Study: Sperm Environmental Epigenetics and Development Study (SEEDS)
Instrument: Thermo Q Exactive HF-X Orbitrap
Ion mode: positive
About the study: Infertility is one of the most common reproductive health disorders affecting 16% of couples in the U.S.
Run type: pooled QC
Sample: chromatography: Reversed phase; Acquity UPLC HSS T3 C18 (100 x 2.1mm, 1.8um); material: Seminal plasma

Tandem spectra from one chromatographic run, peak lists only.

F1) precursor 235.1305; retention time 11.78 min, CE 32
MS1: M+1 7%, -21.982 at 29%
[84.960:63]
[100.991:24]
[133.102:29]
[145.017:25]
[158.906:20]
[163.028:41]
[175.149:30]
[189.044:70]
[202.985:30]
[206.982:23]
[207.053:68]
[217.122:22]
[220.899:27]
[235.130:1000]

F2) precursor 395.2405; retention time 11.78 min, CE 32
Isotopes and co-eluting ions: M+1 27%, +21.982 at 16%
[64.602:11]
[73.169:12]
[98.804:12]
[138.611:12]
[209.120:14]
[326.563:11]
[377.242:12]
[395.245:1000]

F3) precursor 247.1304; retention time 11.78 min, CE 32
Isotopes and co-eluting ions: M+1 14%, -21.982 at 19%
[84.960:156]
[158.928:127]
[168.925:70]
[171.005:107]
[183.912:96]
[184.911:237]
[186.927:86]
[189.017:134]
[200.946:90]
[201.017:123]
[203.033:78]
[204.935:80]
[214.917:70]
[215.033:107]
[219.028:260]
[232.927:184]
[233.040:269]
[247.130:1000]

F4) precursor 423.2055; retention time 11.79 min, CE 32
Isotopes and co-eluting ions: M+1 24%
[56.965:166]
[205.090:78]
[223.102:140]
[283.135:194]
[285.154:161]
[301.147:244]
[303.164:243]
[311.163:69]
[329.140:723]
[337.151:57]
[347.150:167]
[355.158:66]
[365.195:42]
[373.170:133]
[391.179:1000]
[391.297:33]
[409.189:883]
[423.204:162]

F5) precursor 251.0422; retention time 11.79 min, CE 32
[80.947:247]
[84.960:317]
[98.984:415]
[99.080:275]
[143.001:296]
[158.994:245]
[161.011:487]
[173.012:996]
[188.971:756]
[195.074:194]
[206.979:1000]
[213.081:255]
[218.979:701]
[219.019:423]
[219.059:226]
[236.990:777]

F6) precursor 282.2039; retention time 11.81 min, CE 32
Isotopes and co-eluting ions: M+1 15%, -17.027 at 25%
[250.178:1000]
[269.106:36]
[282.203:667]

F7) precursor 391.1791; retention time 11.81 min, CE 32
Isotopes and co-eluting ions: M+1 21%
[56.965:36]
[149.024:229]
[167.035:40]
[170.994:27]
[189.006:27]
[223.064:37]
[241.076:65]
[243.091:37]
[249.078:31]
[267.091:91]
[277.086:26]
[285.099:51]
[301.147:45]
[303.167:114]
[329.138:149]
[355.160:114]
[373.169:569]
[391.181:1000]

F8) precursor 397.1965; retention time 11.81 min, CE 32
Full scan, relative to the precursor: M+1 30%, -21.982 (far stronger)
[281.110:16]
[335.156:22]
[339.189:26]
[357.199:24]
[361.173:65]
[379.186:502]
[397.192:1000]

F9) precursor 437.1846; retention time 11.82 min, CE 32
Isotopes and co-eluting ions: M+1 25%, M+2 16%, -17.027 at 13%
[303.163:64]
[329.142:189]
[355.158:98]
[373.171:294]
[391.179:1000]
[409.187:379]

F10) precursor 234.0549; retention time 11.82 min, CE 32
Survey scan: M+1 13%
[55.935:242]
[60.055:123]
[71.930:145]
[72.937:292]
[84.960:284]
[90.948:300]
[128.966:176]
[142.943:168]
[142.979:282]
[145.050:978]
[158.975:207]
[174.051:630]
[202.048:1000]
[220.029:199]

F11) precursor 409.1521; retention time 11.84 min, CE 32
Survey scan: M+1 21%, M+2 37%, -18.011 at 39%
[140.985:103]
[170.996:138]
[174.989:220]
[185.012:192]
[189.004:333]
[203.024:126]
[211.028:77]
[221.049:109]
[225.044:75]
[263.056:99]
[311.077:79]
[333.193:174]
[341.193:88]
[347.127:242]
[359.205:118]
[373.142:304]
[377.210:163]
[391.146:1000]

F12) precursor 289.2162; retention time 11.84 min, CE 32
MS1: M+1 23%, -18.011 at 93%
[81.070:657]
[91.054:757]
[93.070:582]
[95.086:679]
[105.070:739]
[119.086:982]
[121.101:692]
[131.086:852]
[133.102:1000]
[135.117:611]
[145.065:524]
[145.102:862]
[147.117:886]
[159.117:672]
[161.132:763]
[173.134:527]
[229.159:723]
[243.174:724]

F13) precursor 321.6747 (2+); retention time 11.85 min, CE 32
[67.054:125]
[81.070:94]
[84.044:75]
[93.070:74]
[95.085:88]
[105.070:85]
[107.086:63]
[109.102:155]
[119.086:78]
[130.051:100]
[131.087:87]
[133.101:95]
[147.116:83]
[175.149:71]
[205.160:67]
[285.223:96]
[303.232:1000]
[304.235:189]

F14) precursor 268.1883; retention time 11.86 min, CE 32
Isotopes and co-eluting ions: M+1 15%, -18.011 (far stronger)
[236.133:19]
[250.178:551]
[250.238:17]
[268.189:1000]

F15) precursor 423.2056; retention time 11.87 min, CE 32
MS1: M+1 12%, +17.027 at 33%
[91.054:33]
[105.069:36]
[132.011:77]
[133.015:31]
[167.039:31]
[302.219:114]
[311.130:123]
[329.142:746]
[334.195:36]
[337.149:59]
[347.151:50]
[348.949:30]
[355.156:130]
[373.169:270]
[391.180:1000]
[409.189:520]

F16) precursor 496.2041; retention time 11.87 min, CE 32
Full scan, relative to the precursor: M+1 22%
[302.801:247]
[331.159:331]
[357.170:1000]
[375.170:402]
[391.162:386]
[419.853:363]
[453.901:219]
[478.200:604]

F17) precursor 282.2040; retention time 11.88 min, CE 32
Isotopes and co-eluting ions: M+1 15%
[250.178:1000]
[282.204:576]

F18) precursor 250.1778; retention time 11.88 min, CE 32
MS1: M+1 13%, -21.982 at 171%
[250.178:1000]

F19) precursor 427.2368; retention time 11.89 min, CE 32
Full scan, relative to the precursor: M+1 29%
[185.011:41]
[315.163:78]
[329.178:31]
[333.174:1000]
[341.179:180]
[351.184:258]
[359.190:354]
[377.201:254]
[395.211:994]
[413.221:597]

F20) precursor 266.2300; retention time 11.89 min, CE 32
[234.204:1000]
[237.908:64]
[248.223:51]
[266.231:147]

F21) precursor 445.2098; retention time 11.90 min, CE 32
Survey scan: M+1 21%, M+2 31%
[170.995:332]
[185.013:211]
[189.005:741]
[225.040:188]
[321.128:182]
[323.151:900]
[351.144:324]
[359.152:315]
[377.162:360]
[395.178:403]
[413.181:293]
[427.210:205]
[431.199:399]
[445.215:1000]

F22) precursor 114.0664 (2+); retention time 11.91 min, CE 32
[55.018:39]
[68.050:142]
[69.070:215]
[71.049:40]
[72.081:49]
[73.065:39]
[79.055:210]
[82.029:363]
[86.060:126]
[86.071:118]
[86.098:41]
[96.081:152]
[97.065:95]
[114.067:1000]

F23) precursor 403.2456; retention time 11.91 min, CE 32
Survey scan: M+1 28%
[80.948:13]
[371.147:46]
[385.244:16]
[389.159:31]
[403.246:1000]

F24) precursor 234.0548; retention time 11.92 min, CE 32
[55.935:329]
[72.937:295]
[84.960:340]
[90.947:335]
[102.948:239]
[116.962:140]
[128.963:148]
[132.958:143]
[142.979:182]
[145.050:870]
[148.997:137]
[156.041:253]
[165.992:128]
[173.049:268]
[174.051:603]
[190.015:149]
[202.047:1000]
[220.028:309]

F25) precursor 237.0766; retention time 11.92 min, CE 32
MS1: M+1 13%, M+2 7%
[55.935:87]
[73.047:146]
[75.110:63]
[84.959:148]
[99.080:87]
[107.052:73]
[180.927:108]
[182.105:71]
[195.915:69]
[196.921:100]
[197.928:182]
[205.993:69]
[208.069:176]
[208.959:101]
[223.937:143]
[224.065:1000]
[226.080:87]

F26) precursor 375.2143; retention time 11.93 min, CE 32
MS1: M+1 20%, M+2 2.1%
[357.200:20]
[375.214:1000]

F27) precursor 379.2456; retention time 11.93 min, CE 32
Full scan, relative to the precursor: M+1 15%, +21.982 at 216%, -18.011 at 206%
[52.024:223]
[79.054:219]
[121.101:338]
[144.159:191]
[179.014:210]
[273.226:209]
[281.117:299]
[290.811:195]
[301.218:1000]
[303.062:207]
[323.160:262]
[347.153:925]
[361.173:809]
[365.165:538]
[377.189:917]

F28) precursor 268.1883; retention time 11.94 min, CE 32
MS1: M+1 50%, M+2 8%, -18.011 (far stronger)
[56.079:21]
[63.992:27]
[80.948:29]
[84.960:49]
[161.062:23]
[173.048:30]
[222.900:33]
[240.908:30]
[250.178:588]
[253.918:38]
[253.976:32]
[268.189:1000]

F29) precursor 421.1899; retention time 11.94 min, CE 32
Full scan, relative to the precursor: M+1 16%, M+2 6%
[56.965:74]
[139.007:43]
[157.018:62]
[183.034:55]
[221.086:66]
[223.102:44]
[237.119:132]
[247.101:60]
[265.112:173]
[283.128:134]
[301.147:324]
[319.159:150]
[327.165:216]
[345.174:394]
[363.191:44]
[371.148:173]
[389.162:1000]
[407.174:508]

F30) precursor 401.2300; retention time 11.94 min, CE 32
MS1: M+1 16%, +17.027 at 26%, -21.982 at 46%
[80.074:22]
[202.260:22]
[369.140:28]
[383.220:103]
[401.233:1000]
